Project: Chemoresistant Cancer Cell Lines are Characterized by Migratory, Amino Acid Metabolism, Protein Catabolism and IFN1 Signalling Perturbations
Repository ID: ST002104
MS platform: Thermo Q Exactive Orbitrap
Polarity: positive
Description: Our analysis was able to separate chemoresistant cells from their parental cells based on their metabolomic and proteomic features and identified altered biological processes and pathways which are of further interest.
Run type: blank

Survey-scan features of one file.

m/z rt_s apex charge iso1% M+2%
185.1175 1329 8.1e4 - - -
190.1440 1329 7.6e4 - - -
146.9961 1329 2.0e5 - - -
245.1861 1329 1.2e5 - - -
212.1228 1329 1.2e5 - - -
340.2169 1329 1.1e5 - - -
212.1484 1329 1.0e5 - - -
331.2842 1329 7.7e4 - - -
133.0975 1329 7.3e4 - - -
129.0660 1329 7.1e4 - - -
144.9666 1330 4.3e5 - - -
145.0031 1330 2.8e5 - - -
139.0868 1330 2.0e5 - - -
146.9645 1330 1.7e5 - - -
146.9999 1330 1.2e5 - - -
279.1588 1330 9.8e4 - - -
195.0881 1331 1.0e5 - - -
156.1022 1331 7.6e4 - - -
111.0555 1331 7.2e4 - - -
147.0257 1332 8.4e4 - - -
158.0968 1332 8.1e4 - - -
132.0655 1332 7.6e4 - - -
616.4272 1333 8.8e4 - - -
158.1173 1334 9.6e4 - - -
133.9599 1334 7.4e4 - - -
213.1596 1335 9.2e4 - - -
146.9321 1337 9.6e4 - - -
235.0805 1337 9.0e4 - - -
184.0736 1337 8.4e4 - - -
319.8982 1337 7.6e4 - - -
252.1442 1337 7.2e4 - - -
256.1760 1338 8.7e4 - - -
155.1069 1338 7.5e4 - - -
145.0045 1339 2.4e5 - - -
97.9915 1340 9.6e5 - - -
144.9629 1340 3.7e5 - - -
233.9274 1340 8.6e4 - - -
144.9275 1340 7.2e4 - - -
172.1336 1343 7.4e4 - - -
179.0900 1343 7.3e4 - - -
144.9347 1344 1.9e5 - - -
186.1572 1344 8.1e4 - - -
212.0680 1345 9.4e4 - - -
300.8919 1345 8.6e4 - - -
129.0659 1345 7.5e4 - - -
201.9242 1345 7.1e4 - - -
240.9249 1346 1.4e5 - - -
349.7665 1346 1.0e5 - - -
243.9132 1347 7.1e4 - - -
116.0021 1347 9.8e4 - - -
125.0381 1347 7.4e4 - - -
145.0301 1348 1.8e5 - - -
200.1280 1350 7.5e4 - - -
357.2828 1353 1.2e5 - - -
198.9438 1356 1.5e5 - - -
158.9223 1356 8.1e4 - - -
97.9915 1357 9.4e5 - - -
144.9665 1357 2.5e5 - - -
146.9706 1357 1.5e5 - - -
212.0676 1357 1.1e5 - - -
256.1760 1358 8.5e4 - - -
146.9336 1358 8.0e4 - - -
144.1021 1359 1.0e5 - - -
147.0288 1360 9.9e4 - - -
520.3328 1360 8.2e4 - - -
212.0138 1361 1.0e5 - - -
621.5692 1361 9.9e4 - - -
344.2275 1361 8.2e4 - - -
227.6772 1361 7.9e4 - - -
204.1230 1361 7.0e4 - - -
212.0615 1362 1.4e5 - - -
146.9605 1362 1.3e5 - - -
616.4274 1362 9.5e4 - - -
185.1175 1363 7.1e4 - - -
136.0215 1364 1.1e5 - - -
453.8454 1364 7.3e4 - - -
147.0008 1365 1.3e5 - - -
432.2800 1366 8.6e4 - - -
193.9880 1366 7.9e4 - - -
193.1436 1366 7.7e4 - - -
233.9274 1367 9.7e4 - - -
144.9593 1368 2.2e5 - - -
151.8617 1368 8.9e4 - - -
298.8481 1368 7.0e4 - - -
373.2582 1369 8.1e4 - - -
183.1379 1370 7.7e4 - - -
171.1017 1371 1.1e5 - - -
124.0969 1371 1.1e5 - - -
227.6774 1371 9.6e4 - - -
142.0863 1371 9.2e4 - - -
186.1573 1371 8.9e4 - - -
122.9696 1371 8.7e4 - - -
115.0867 1371 8.1e4 - - -
169.0859 1371 7.8e4 - - -
97.9915 1372 9.5e5 - - -
121.9535 1373 7.6e4 - - -
145.0268 1374 1.8e5 - - -
312.2168 1374 8.2e4 - - -
147.0650 1375 7.6e4 - - -
146.9706 1376 1.4e5 - - -
132.0654 1376 8.2e4 - - -
212.1740 1377 1.0e5 - - -
158.1174 1377 9.9e4 - - -
146.9600 1378 1.5e5 - - -
158.0968 1378 8.8e4 - - -
236.0731 1378 8.3e4 - - -
203.0530 1379 7.8e4 - - -
125.1074 1379 7.6e4 - - -
146.9998 1381 1.3e5 - - -
185.1175 1381 7.5e4 - - -
285.8166 1381 7.3e4 - - -
103.9505 1381 7.3e4 - - -
174.1128 1381 7.1e4 - - -
275.9348 1383 9.7e4 - - -
141.1389 1383 8.4e4 - - -
92.0706 1383 8.3e4 - - -
212.1230 1384 1.8e5 - - -
212.0616 1384 1.7e5 - - -
340.2811 1384 9.4e4 - - -
143.0704 1384 8.2e4 - - -
133.9680 1384 7.2e4 - - -
186.9123 1384 7.2e4 - - -
236.9946 1384 7.0e4 - - -
145.0015 1384 3.0e5 - - -
144.9667 1384 2.8e5 - - -
147.0029 1384 1.2e5 - - -
235.0806 1384 8.0e4 - - -
144.9395 1385 1.2e5 - - -
157.0284 1385 1.1e5 - - -
710.0769 1385 1.0e5 - - -
139.9687 1385 9.2e4 - - -
147.0263 1387 9.6e4 - - -
153.8594 1387 7.9e4 - - -
106.0864 1388 3.9e5 - - -
145.0046 1388 1.6e5 - - -
144.1025 1388 1.3e5 - - -
166.0498 1388 1.0e5 - - -
357.2829 1388 9.6e4 - - -
136.0215 1388 7.8e4 - - -
146.9850 1389 4.7e5 - - -
432.2801 1389 7.9e4 - - -
300.7061 1390 1.1e5 - - -
173.1284 1390 1.0e5 - - -
146.9338 1390 9.2e4 - - -
333.8111 1390 7.3e4 - - -
158.0967 1390 7.2e4 - - -
154.0866 1390 7.1e4 - - -
235.0806 1391 9.0e4 - - -
157.0859 1391 7.3e4 - - -
97.9580 1391 7.2e4 - - -
141.0913 1391 7.0e4 - - -
203.0069 1392 8.8e4 - - -
227.6773 1393 1.0e5 - - -
95.0397 1393 7.3e4 - - -
709.7914 1394 1.3e5 - - -
246.1335 1394 9.1e4 - - -
601.4072 1394 8.9e4 - - -
115.0866 1394 8.0e4 - - -
133.9599 1394 7.4e4 - - -
147.0296 1394 7.1e4 - - -
144.9366 1395 1.9e5 - - -
100.1120 1395 1.7e5 - - -
212.1808 1395 8.5e4 - - -
136.9499 1395 7.6e4 - - -
181.9389 1396 9.3e4 - - -
203.0529 1396 8.9e4 - - -
124.0969 1396 7.8e4 - - -
145.0046 1397 3.2e5 - - -
212.1342 1397 1.7e5 - - -
147.0030 1397 1.5e5 - - -
146.9644 1397 1.3e5 - - -
621.3199 1398 1.2e5 - - -
169.0860 1398 8.8e4 - - -
315.0431 1399 8.1e4 - - -
155.1067 1399 7.4e4 - - -
213.1108 1399 7.2e4 - - -
195.9683 1400 1.2e5 - - -
340.2813 1400 1.0e5 - - -
145.0492 1400 9.3e4 - - -
331.2543 1400 8.9e4 - - -
298.8474 1400 8.8e4 - - -
139.9687 1400 7.3e4 - - -
144.9636 1401 4.0e5 - - -
212.1121 1401 3.2e5 - - -
212.0621 1401 2.6e5 - - -
193.1339 1401 8.0e4 - - -
144.9568 1402 1.1e5 - - -
185.1174 1402 7.4e4 - - -
216.1597 1402 7.1e4 - - -
279.1589 1403 9.2e4 - - -
238.8975 1403 8.0e4 - - -
162.9135 1403 7.7e4 - - -
710.2199 1403 2.2e5 - - -
158.0814 1403 1.1e5 - - -
97.9915 1405 9.9e5 - - -
95.0397 1405 8.4e4 - - -
142.0862 1406 1.2e5 - - -
331.2842 1406 8.0e4 - - -
621.4432 1407 1.1e5 - - -
174.0008 1407 1.0e5 - - -
